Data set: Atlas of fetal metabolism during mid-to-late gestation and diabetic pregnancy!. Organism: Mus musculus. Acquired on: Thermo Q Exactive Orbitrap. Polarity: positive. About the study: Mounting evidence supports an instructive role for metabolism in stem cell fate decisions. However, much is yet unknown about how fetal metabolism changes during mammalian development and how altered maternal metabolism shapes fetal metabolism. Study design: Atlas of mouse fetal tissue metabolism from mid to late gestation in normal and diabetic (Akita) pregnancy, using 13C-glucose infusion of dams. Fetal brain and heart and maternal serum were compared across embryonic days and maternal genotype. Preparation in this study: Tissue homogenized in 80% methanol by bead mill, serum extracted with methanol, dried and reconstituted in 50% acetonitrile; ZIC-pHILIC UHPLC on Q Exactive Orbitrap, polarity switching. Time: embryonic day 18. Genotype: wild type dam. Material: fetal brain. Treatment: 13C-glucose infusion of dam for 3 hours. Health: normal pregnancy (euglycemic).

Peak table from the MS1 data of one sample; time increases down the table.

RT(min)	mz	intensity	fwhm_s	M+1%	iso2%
21.21	272.257	4.3e3	42	-	-
21.26	219.982	3.7e4	166	-	-
21.26	212.053	1.4e4	31	-	-
21.26	221.022	5.2e3	87	-	-
21.26	161.049	5.0e3	45	-	-
21.26	118.082	4.1e3	35	-	-
21.32	212.178	2.6e4	49	-	-
21.32	258.927	6.7e3	142	-	-
21.32	88.058	6.2e3	166	-	-
21.32	332.052	4.8e3	45	-	-
21.38	212.136	1.6e4	91	-	-
21.38	196.966	1.4e4	160	-	-
21.38	359.920	1.0e4	149	-	-
21.38	274.958	7.3e3	149	-	-
21.38	129.065	5.6e3	183	-	-
21.44	296.925	2.4e4	173	-	-
21.44	212.114	2.0e4	56	-	-
21.44	144.042	6.6e3	170	-	-
21.44	119.085	4.0e3	35	-	-
21.50	274.993	2.7e4	179	-	-
21.50	260.996	1.0e4	156	-	-
21.50	216.047	8.2e3	163	-	-
21.50	270.180	5.6e3	104	-	-
21.50	331.001	4.5e3	31	-	-
21.50	191.027	4.5e3	59	-	-
21.56	212.175	2.8e4	52	-	-
21.56	163.029	2.1e4	228	-	-
21.56	212.010	1.7e4	59	-	-
21.56	199.979	1.1e4	156	-	-
21.56	222.945	8.0e3	156	-	-
21.56	218.983	6.5e3	153	-	-
21.56	200.950	5.8e3	135	-	-
21.61	384.903	5.8e3	139	-	-
21.61	437.923	5.4e3	124	-	-
21.61	419.913	5.3e3	111	-	-
21.61	354.034	5.2e3	135	-	-
21.61	213.064	4.8e3	45	-	-
21.67	273.959	5.3e4	173	-	-
21.67	199.995	2.7e4	156	-	-
21.67	274.943	1.8e4	172	-	-
21.67	165.070	8.6e3	180	-	-
21.67	169.085	6.4e3	204	-	-
21.67	122.096	5.5e3	117	-	-
21.67	304.953	5.4e3	72	-	-
21.67	91.054	4.8e3	38	-	-
21.67	242.998	4.7e3	45	-	-
21.67	400.880	4.5e3	49	-	-
21.67	100.039	4.5e3	28	-	-
21.73	197.016	8.0e4	180	-	-
21.73	198.000	3.6e4	183	-	-
21.73	297.959	3.0e4	179	-	-
21.73	203.006	1.1e4	156	-	-
21.73	277.956	1.1e4	169	-	-
21.73	180.002	1.0e4	153	-	-
21.73	223.953	8.4e3	152	-	-
21.73	281.969	7.6e3	153	-	-
21.73	360.901	6.5e3	128	-	-
21.73	288.194	5.5e3	79	-	-
21.73	217.006	5.3e3	80	-	-
21.73	280.982	4.7e3	49	-	-
21.79	257.966	6.2e3	149	-	-
21.79	151.086	4.9e3	28	-	-
21.79	396.909	4.6e3	45	-	-
21.79	220.924	4.1e3	24	-	-
21.85	250.993	3.1e4	169	-	-
21.85	174.000	2.7e4	163	-	-
21.85	254.062	6.3e3	135	-	-
21.85	299.955	5.6e3	138	-	-
21.90	141.050	5.6e4	204	-	-
21.90	203.993	1.2e4	152	-	-
21.90	259.962	7.4e3	149	-	-
21.90	143.070	6.0e3	194	-	-
21.90	188.024	5.2e3	87	-	-
21.90	113.071	4.6e3	49	-	-
21.90	198.016	4.5e3	38	-	-
21.90	276.053	4.3e3	49	-	-
21.90	175.989	4.1e3	38	-	-
21.96	119.039	1.3e5	214	-	-
21.96	212.131	3.2e4	38	-	-
21.96	178.968	1.7e4	153	-	-
21.96	269.003	1.4e4	166	-	-
21.96	271.089	6.4e3	142	-	-
21.96	375.923	5.4e3	65	-	-
21.96	171.088	4.9e3	24	-	-
21.96	161.050	4.7e3	24	-	-
21.96	216.159	4.6e3	62	-	-
21.96	138.070	4.2e3	28	-	-
21.96	352.970	4.0e3	21	-	-
22.02	212.010	1.8e4	17	-	-
22.02	124.043	5.1e3	90	-	-
22.08	195.982	3.6e4	163	-	-
22.08	120.023	1.7e4	204	-	-
22.08	140.997	1.6e4	232	-	-
22.08	403.936	9.0e3	149	-	-
22.08	294.055	6.6e3	142	-	-
22.08	370.980	6.5e3	135	-	-
22.08	421.320	5.7e3	180	-	-
22.08	205.118	5.3e3	59	-	-
22.08	164.024	4.9e3	73	-	-
22.14	212.126	5.7e4	62	-	-
22.14	245.019	9.5e3	153	-	-
22.14	337.939	9.4e3	149	-	-
22.14	223.050	6.2e3	176	-	-
22.14	140.021	6.0e3	174	-	-
22.14	191.027	5.0e3	45	-	-
22.14	239.931	5.0e3	76	-	-
22.19	233.967	1.7e4	169	-	-
22.19	312.999	7.5e3	104	-	-
22.19	100.024	7.0e3	166	-	-
22.19	189.122	5.3e3	56	-	-
22.19	304.986	4.9e3	73	-	-
22.19	182.028	4.8e3	83	-	-
22.25	165.067	1.8e4	207	-	-
22.25	162.045	1.3e4	221	-	-
22.25	139.029	1.2e4	207	-	-
22.25	294.024	4.9e3	76	-	-
22.25	240.047	4.8e3	21	-	-
22.25	183.097	4.5e3	31	-	-
22.25	186.035	4.4e3	34	-	-
22.25	284.195	4.3e3	35	-	-
22.31	212.111	4.4e4	21	-	-
22.31	173.016	2.7e4	163	-	-
22.31	121.019	2.6e4	204	-	-
22.31	247.982	1.9e4	152	-	-
22.31	156.002	1.3e4	153	-	-
22.31	174.013	8.6e3	138	-	-
22.31	219.970	7.5e3	153	-	-
22.31	155.990	6.5e3	160	-	-
22.31	298.920	6.1e3	138	-	-
22.31	437.896	6.1e3	132	-	-
22.31	116.107	4.9e3	65	-	-
22.31	176.127	4.8e3	38	-	-
22.31	214.938	4.6e3	59	-	-
22.37	212.077	4.7e4	21	-	-
22.37	212.108	3.2e4	207	-	-
22.37	212.115	2.7e4	17	-	-
22.37	251.977	2.1e4	172	-	-
22.37	215.973	1.6e4	152	-	-
22.37	304.935	7.8e3	145	-	-
22.37	84.045	5.8e3	186	-	-
22.37	453.901	5.8e3	45	-	-
22.37	263.959	5.4e3	79	-	-
22.42	135.066	4.4e4	210	-	-
22.42	95.040	1.1e4	170	-	-
22.42	143.030	8.6e3	214	-	-
22.42	217.949	7.8e3	145	-	-
22.42	125.019	6.2e3	176	-	-
22.42	232.117	6.1e3	100	-	-
22.42	199.014	4.0e3	38	-	-
22.48	212.051	1.5e4	24	-	-
22.48	198.096	8.4e3	221	-	-
22.48	110.060	5.0e3	17	-	-
22.48	536.163	4.7e3	59	-	-
22.54	195.976	1.8e4	138	-	-
22.54	282.972	1.5e4	148	-	-
22.54	125.038	1.4e4	197	-	-
22.54	116.002	5.6e3	132	-	-
22.54	193.143	4.8e3	100	-	-
22.59	139.017	1.4e5	193	-	-
22.59	166.046	9.3e4	221	13	15
22.59	182.023	6.0e4	214	-	-
22.59	166.064	2.4e4	200	-	-
22.59	197.008	1.6e4	152	-	-
22.59	143.048	9.4e3	183	-	-
22.59	219.988	7.1e3	135	-	-
22.59	154.086	4.7e3	69	-	-
22.59	184.056	4.6e3	24	-	-
22.65	164.066	1.5e5	200	-	-
22.65	186.943	6.0e4	163	-	-
22.65	122.006	5.3e4	163	-	-
22.65	120.972	5.0e4	163	13	-
22.65	202.921	4.5e4	159	-	-
22.65	137.983	4.5e4	163	-	-
22.65	97.991	3.9e4	183	-	-
22.65	162.928	3.5e4	163	-	-
22.65	274.056	3.0e4	152	-	-
22.65	180.044	2.8e4	210	-	-
22.65	275.090	2.7e4	162	-	-
22.65	203.955	2.7e4	163	-	-
22.65	291.067	2.3e4	145	-	-
22.65	226.935	2.2e4	160	-	-
22.65	136.949	2.2e4	156	-	-
22.65	163.032	2.1e4	163	-	-
22.65	96.957	1.4e4	160	-	-
22.65	268.892	1.3e4	156	-	-
22.65	261.945	1.1e4	135	-	-
22.65	223.985	9.4e3	152	-	-
22.65	292.907	8.0e3	152	-	-
22.65	159.007	7.0e3	170	-	-
22.65	225.019	6.3e3	90	-	-
22.70	128.953	9.0e4	180	-	-
22.70	168.945	4.5e4	176	-	-
22.70	102.055	2.7e4	654	-	-
22.70	290.033	1.9e4	155	-	-
22.70	212.072	1.7e4	58	-	-
22.70	356.004	1.2e4	145	-	-
22.70	202.068	1.1e4	155	-	-
22.70	234.917	1.1e4	20	-	-
22.77	212.086	7.7e4	155	-	-
22.77	256.058	5.4e4	172	-	-
22.77	212.080	3.2e4	186	-	-
22.77	212.033	2.6e4	37	-	-
22.77	212.121	1.6e4	41	-	-
22.77	212.067	1.6e4	44	-	-
22.77	173.128	1.4e4	214	-	-
22.77	296.050	1.4e4	33	-	-
22.77	243.137	1.2e4	37	-	-
22.77	239.148	7.6e3	82	-	-
22.82	290.268	1.5e5	20	18	-
22.82	432.236	1.1e5	20	27	-
22.82	212.129	8.1e4	17	-	-
22.82	214.098	7.7e4	220	-	-
22.82	212.061	7.5e4	99	-	-
22.82	212.084	7.3e4	217	-	-
22.82	415.209	7.1e4	20	29	-
22.82	304.247	6.1e4	27	-	-
22.82	329.003	5.7e4	27	-	-
22.82	212.105	5.4e4	227	-	-
22.82	235.079	4.7e4	44	-	-
22.82	332.278	4.2e4	20	-	-
22.82	217.179	3.8e4	344	-	-
22.82	351.936	3.8e4	162	-	-
22.82	288.252	3.1e4	20	-	-
22.82	318.299	3.0e4	20	-	-
22.82	423.247	2.6e4	24	-	-
22.82	374.902	2.6e4	169	-	-
22.82	438.377	2.2e4	20	-	-
22.82	306.299	2.2e4	16	-	-
22.82	394.351	2.2e4	20	-	-
22.82	418.891	2.1e4	165	-	-
22.82	212.053	2.1e4	30	-	-
22.82	249.184	1.8e4	20	-	-
22.82	161.095	1.8e4	24	-	-
22.82	177.127	1.8e4	16	-	-
22.82	316.283	1.8e4	24	-	-
22.82	328.200	1.7e4	20	-	-
22.82	378.899	1.6e4	165	-	-
22.82	348.309	1.5e4	13	-	-
22.82	293.221	1.4e4	17	-	-
22.82	126.052	1.3e4	24	-	-
22.82	287.220	1.3e4	41	-	-
22.82	482.403	1.3e4	20	-	-
22.82	118.073	1.3e4	30	-	-
22.82	267.171	1.3e4	14	-	-
22.82	388.210	1.2e4	20	-	-
22.82	294.205	1.1e4	13	-	-
22.82	223.063	1.0e4	20	-	-
22.82	452.393	1.0e4	14	-	-
22.82	221.016	9.9e3	44	-	-
22.82	340.040	9.5e3	30	-	-
22.82	179.106	9.2e3	30	-	-
22.82	190.143	8.3e3	169	-	-
22.87	447.913	1.0e5	16	-	-
22.87	278.210	8.9e4	16	18	-
22.87	205.085	7.0e4	24	-	-
22.87	432.883	6.8e4	16	-	-
22.87	327.006	5.9e4	27	-	-
22.87	445.916	5.6e4	16	-	-
22.87	295.237	4.2e4	16	-	-
22.87	223.095	4.1e4	24	-	-
22.87	451.907	3.8e4	16	-	-
22.87	315.251	3.8e4	16	-	-
22.87	258.242	3.6e4	20	-	-
22.87	300.288	3.5e4	20	-	-
22.87	244.226	3.4e4	24	-	-
22.87	434.880	3.1e4	16	-	-
22.87	258.205	3.1e4	24	-	-
22.87	256.226	2.8e4	23	-	-
22.87	212.176	2.8e4	23	-	-
22.87	346.980	2.8e4	162	-	-
22.87	353.265	2.6e4	16	-	-
22.87	211.169	2.6e4	27	-	-
22.87	222.148	2.3e4	16	-	-
22.87	375.936	2.1e4	30	-	-
22.87	335.156	1.9e4	24	-	-
22.87	174.148	1.7e4	27	-	-
22.87	262.237	1.7e4	20	-	-
22.87	91.054	1.6e4	20	-	-
22.87	91.054	1.6e4	23	-	-
22.87	255.231	1.6e4	24	-	-
22.87	299.257	1.5e4	23	-	-
22.87	242.210	1.5e4	20	-	-
22.87	246.195	1.5e4	16	-	-
22.87	376.341	1.4e4	16	-	-
22.87	230.210	1.4e4	20	-	-
22.87	241.215	1.4e4	24	-	-
22.87	251.127	1.3e4	27	-	-
22.87	452.879	1.2e4	24	-	-
22.87	283.262	1.2e4	13	-	-
22.87	373.943	1.2e4	30	-	-
22.87	264.252	1.2e4	13	-	-
22.87	316.186	1.2e4	13	-	-
22.87	257.221	1.1e4	20	-	-
22.87	264.195	1.1e4	16	-	-
22.87	268.190	1.1e4	13	-	-
22.87	380.335	1.0e4	14	-	-
22.87	191.179	9.5e3	14	-	-
22.87	311.943	8.8e3	30	-	-
22.93	400.242	2.1e5	27	22	-
22.93	238.179	1.2e5	20	17	-
22.93	383.216	9.8e4	27	-	-
22.93	250.179	9.3e4	20	15	-
22.93	430.886	9.1e4	16	-	-
22.93	449.910	8.5e4	16	-	-
22.93	158.153	7.7e4	27	-	-
22.93	330.168	5.4e4	24	23	-
22.93	405.198	5.1e4	24	19	-
22.93	272.257	5.1e4	20	-	-
22.93	428.889	4.9e4	16	-	-
22.93	200.164	4.5e4	27	-	-
22.93	186.185	3.9e4	20	-	-
22.93	406.220	3.8e4	24	24	-
22.93	214.179	3.4e4	27	-	-
22.93	231.115	2.9e4	54	-	-
22.93	330.216	2.5e4	24	-	-
22.93	370.232	2.5e4	27	-	-
22.93	212.074	2.4e4	30	-	-
22.93	381.295	2.4e4	20	-	-
22.93	680.477	2.3e4	20	-	-
22.93	327.076	2.2e4	13	-	-
22.93	224.200	2.2e4	17	-	-
22.93	353.205	2.2e4	33	-	-
22.93	225.195	2.1e4	23	-	-
22.93	267.205	2.1e4	16	-	-
22.93	216.195	2.0e4	24	-	-
22.93	227.199	2.0e4	24	-	-
22.93	198.185	2.0e4	23	-	-
22.93	545.996	2.0e4	20	-	-
22.93	251.174	2.0e4	17	-	-
22.93	331.000	1.8e4	24	-	-
22.93	144.138	1.8e4	81	-	-
22.93	193.158	1.7e4	20	-	-
22.93	336.325	1.7e4	20	-	-
22.93	162.112	1.6e4	27	-	-
22.93	370.980	1.5e4	31	-	-
22.93	232.190	1.5e4	24	-	-
22.93	286.273	1.4e4	16	-	-
22.93	163.075	1.4e4	30	-	-
22.93	240.195	1.3e4	16	-	-
22.93	223.168	1.3e4	23	-	-
22.93	184.133	1.2e4	41	-	-
22.93	253.190	1.2e4	16	-	-
22.93	234.184	1.2e4	20	-	-
22.93	201.184	1.2e4	16	-	-
22.93	146.117	1.2e4	34	-	-
22.93	366.208	9.4e3	17	-	-
22.93	119.085	9.0e3	44	-	-
22.93	159.149	8.6e3	228	-	-
22.93	541.041	8.4e3	37	-	-
22.93	171.120	7.4e3	233	-	-
22.98	338.340	2.0e5	20	27	-
22.98	249.195	1.2e5	20	13	8
22.98	256.262	1.1e5	20	17	-
22.98	117.070	1.0e5	24	-	-
22.98	236.073	8.8e4	27	11	-
22.98	200.200	4.7e4	20	-	-
22.98	181.133	4.4e4	20	-	-
22.98	220.169	4.2e4	17	-	-
22.98	172.169	4.2e4	20	-	-
22.98	210.185	4.2e4	20	-	-
22.98	219.046	2.8e4	23	-	-
22.98	219.098	2.6e4	16	-	-
22.98	242.247	2.6e4	17	-	-
22.98	214.216	2.5e4	17	-	-
22.98	297.158	2.5e4	24	-	-
22.98	180.101	2.5e4	27	-	-
22.98	241.085	2.5e4	23	-	-
22.98	355.366	2.3e4	17	-	-
22.98	284.293	2.2e4	20	-	-
22.98	212.137	2.1e4	40	-	-
22.98	261.158	2.0e4	27	-	-
22.98	165.102	1.9e4	23	-	-
22.98	194.153	1.7e4	60	-	-
22.98	226.179	1.7e4	30	-	-
22.98	226.121	1.6e4	13	-	-
22.98	223.180	1.6e4	13	-	-
22.98	284.195	1.6e4	27	-	-
22.98	433.355	1.5e4	17	-	-
22.98	156.138	1.4e4	30	-	-
22.98	270.278	1.4e4	17	-	-
22.98	188.164	1.3e4	30	-	-
22.98	331.200	1.2e4	13	-	-
22.98	170.153	1.2e4	27	-	-
22.98	209.060	1.1e4	20	-	-
22.98	168.138	8.5e3	161	-	-
22.98	192.138	8.0e3	13	-	-
23.04	188.957	3.3e4	27	-	-
23.04	190.957	3.3e4	24	-	-
23.04	151.086	3.1e4	27	-	-
23.04	236.200	2.3e4	17	-	-
23.04	230.117	1.8e4	27	-	-
23.04	162.091	1.5e4	27	-	-
23.04	250.987	1.4e4	17	-	-
23.04	154.122	1.3e4	20	-	-
23.04	396.914	1.0e4	164	-	-
23.04	166.122	8.8e3	21	-	-
23.10	220.132	1.1e5	24	13	-
23.10	202.122	9.6e4	20	-	-
23.10	169.133	7.1e4	30	-	-
23.10	195.185	2.1e4	17	-	-
